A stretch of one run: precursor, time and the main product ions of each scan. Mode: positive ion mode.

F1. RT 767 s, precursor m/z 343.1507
{"moz": [163.0747, 105.0330, 164.0808, 292.9523, 219.0299, 331.2191, 289.1823, 325.8720, 323.2133, 215.0141, 231.9326, 283.0119, 104.9489, 142.9786], "rel": [100, 17, 11, 6, 5, 5, 4, 4, 4, 3, 3, 3, 3, 3]}

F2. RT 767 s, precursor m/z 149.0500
{"moz": [105.0321, 121.9904, 143.0353, 78.9944, 117.9532, 121.9567, 132.0010, 129.9515, 128.0163], "rel": [100, 16, 15, 13, 12, 12, 11, 11, 10]}

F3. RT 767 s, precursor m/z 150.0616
{"moz": [105.0345, 106.0358, 150.0598, 77.0395, 121.0240, 116.9608, 131.9731], "rel": [100, 50, 21, 16, 11, 7, 6]}

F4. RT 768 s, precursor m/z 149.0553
{"moz": [105.0338, 130.0044, 95.0503, 122.0254, 132.0020, 106.0383], "rel": [100, 24, 14, 11, 6, 5]}

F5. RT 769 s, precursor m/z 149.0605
{"moz": [149.0595, 105.0343, 145.9832, 120.0790, 124.0150, 134.0914], "rel": [100, 12, 2, 1, 1, 1]}

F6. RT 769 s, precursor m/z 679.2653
{"moz": [365.1356, 337.1040, 366.1411, 319.2554, 367.1388, 542.4713, 338.2380, 283.8765, 365.1967, 316.8663, 555.1934, 514.9434, 461.2488, 648.7002, 578.4297, 600.9866, 652.7452, 83.0235, 243.1061, 295.0927, 341.9131, 675.6824, 582.8405, 400.0724, 499.0876, 613.5595, 338.1124, 593.8809, 651.8030], "rel": [100, 43, 22, 5, 5, 5, 5, 4, 4, 4, 4, 4, 4, 4, 4, 4, 4, 3, 3, 3, 3, 3, 3, 3, 3, 3, 2, 2, 2]}

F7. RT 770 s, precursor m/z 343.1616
{"moz": [163.0745, 105.0336, 149.0604, 164.0682, 255.0339, 278.9414, 93.9613, 214.0817, 278.3031, 282.8801, 135.0429, 142.9467, 234.0473, 269.0290, 206.9984, 321.0729, 95.0501, 298.9491, 163.0446, 227.1073, 280.8849, 300.8793], "rel": [100, 38, 10, 9, 7, 7, 6, 6, 6, 6, 6, 6, 6, 5, 5, 5, 5, 5, 4, 4, 4, 4]}

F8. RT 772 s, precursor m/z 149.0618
{"moz": [149.0600, 105.0344, 104.0021, 122.0191, 81.0744], "rel": [100, 26, 3, 3, 2]}

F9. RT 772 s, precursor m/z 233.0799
{"moz": [209.0657, 105.0325, 218.0705, 215.0204, 210.9561, 188.9285, 179.0060, 106.0385, 187.9873, 200.1058, 185.9926, 201.9303, 210.0708, 194.9398, 212.8202, 173.0077, 220.0267, 204.9987, 221.0631, 195.0205, 228.9556, 136.0760], "rel": [100, 79, 46, 38, 30, 27, 26, 24, 24, 24, 23, 21, 21, 20, 20, 19, 19, 17, 17, 16, 16, 15]}

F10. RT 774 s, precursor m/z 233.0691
{"moz": [178.9997, 215.0210, 105.0352, 195.0329, 210.0649, 163.0718, 187.0296, 211.9098, 229.9066, 151.9088, 211.9402, 215.1292, 136.9299, 161.9955, 164.0615, 209.0671], "rel": [100, 91, 72, 63, 63, 61, 61, 61, 50, 48, 46, 43, 41, 39, 37, 35]}

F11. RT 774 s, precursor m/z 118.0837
{"moz": [118.0853, 76.9340, 96.0122, 94.9408], "rel": [100, 14, 7, 6]}

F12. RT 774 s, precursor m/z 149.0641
{"moz": [105.0332, 135.1060, 136.0493, 105.0083, 87.0428, 78.9961, 132.0025], "rel": [100, 12, 11, 9, 8, 7, 7]}

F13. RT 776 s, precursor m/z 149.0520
{"moz": [105.0346, 135.1064, 133.9928, 97.0099, 122.0199, 121.9672, 120.9429], "rel": [100, 13, 10, 10, 9, 9, 7]}

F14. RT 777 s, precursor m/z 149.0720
{"moz": [105.0324, 130.0895, 132.0019], "rel": [100, 10, 9]}

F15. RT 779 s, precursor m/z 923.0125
{"moz": [923.0079, 789.9916, 677.9744, 247.9310, 565.9563, 790.9885, 451.9588, 319.9337, 341.9376, 433.9397, 250.9120, 321.9289, 657.9791, 566.9485, 229.9162, 678.9812, 322.9315, 543.9703, 563.9637, 655.9879, 246.9194, 268.9231, 431.9584, 453.9483, 525.9504, 237.9726, 523.9456, 243.9432, 259.9248, 227.9281, 693.4152, 792.0002, 389.9378, 675.9943, 602.3802, 524.3420], "rel": [100, 57, 33, 16, 13, 9, 9, 8, 8, 7, 7, 7, 6, 6, 5, 5, 5, 5, 4, 4, 4, 4, 3, 3, 3, 3, 3, 3, 3, 3, 3, 3, 3, 3, 3, 3]}

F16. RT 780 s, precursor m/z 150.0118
{"moz": [105.0332, 150.0143, 135.1039, 132.0044, 127.0040, 106.0353, 127.0312, 105.0105, 131.9458, 140.9554, 132.0856], "rel": [100, 95, 30, 27, 17, 14, 14, 11, 11, 10, 10]}

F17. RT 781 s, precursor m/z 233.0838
{"moz": [215.0250, 105.0344, 119.9576, 228.9454, 221.0770, 197.0134, 150.9875, 216.1108, 194.9415, 166.0603, 178.9994, 188.9263, 223.0414], "rel": [100, 70, 54, 52, 51, 45, 39, 32, 30, 29, 28, 23, 23]}

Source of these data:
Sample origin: Homo sapiens
Acquired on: maXis
Sample: material: feces
Dataset: Danone fermentation study
Repository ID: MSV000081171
